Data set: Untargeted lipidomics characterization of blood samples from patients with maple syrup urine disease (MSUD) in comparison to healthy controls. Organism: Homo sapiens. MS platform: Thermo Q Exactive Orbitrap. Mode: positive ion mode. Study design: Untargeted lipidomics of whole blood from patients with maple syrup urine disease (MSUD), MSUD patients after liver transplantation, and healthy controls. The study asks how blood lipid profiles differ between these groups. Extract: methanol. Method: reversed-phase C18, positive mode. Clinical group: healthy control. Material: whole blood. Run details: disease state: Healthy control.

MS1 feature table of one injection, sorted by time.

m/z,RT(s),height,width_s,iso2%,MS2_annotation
798.5269,134,1.4e6,17,-,
844.5684,134,9.3e5,6,-,
786.5271,134,5.6e5,8,-,
802.5211,134,4.6e5,6,-,
810.5268,135,1.6e6,5,-,
399.3255,135,5.7e5,5,-,
746.5317,135,5.5e5,9,-,C40H77NO9P+
748.5466,135,4.0e5,8,-,
391.2837,136,2.5e7,6,-,
449.3370,136,2.5e6,8,5,
429.2398,136,1.9e6,6,6,
413.2658,136,1.8e6,8,-,
418.3674,136,1.7e6,4,-,
478.3887,136,1.7e6,6,6,C29H52NO4+
403.3571,136,1.6e6,4,-,
209.0807,136,1.3e6,6,-,
149.0233,136,1.3e6,6,-,C8H5O3+
191.0701,136,1.1e6,6,-,C11H11O3+
279.1588,136,9.2e5,6,-,
385.3463,136,7.4e5,5,-,
383.3305,136,6.1e5,9,-,
464.3727,136,5.2e5,8,-,
492.4043,136,5.1e5,6,-,
167.0338,136,4.3e5,6,-,
818.5890,138,1.9e7,6,14,
371.3152,138,1.6e7,6,3,Di(2-ethylhexyl) adipate; C22H42O4 [M+H]+
388.3417,138,3.3e6,6,3,C22H46NO4+
843.6568,138,3.2e6,6,16,
800.5418,138,2.2e6,17,-,
840.5722,138,1.2e6,10,-,
876.6421,138,8.6e5,8,16,
259.1901,138,6.8e5,6,-,
783.5731,138,4.6e5,6,-,
772.5475,139,1.8e7,9,-,
774.5626,139,1.3e7,14,-,
393.2976,139,1.5e6,5,-,
409.2710,139,1.3e6,6,6,
458.4198,139,6.5e5,6,-,
756.5537,139,6.2e5,6,-,
806.5533,139,5.3e5,8,-,
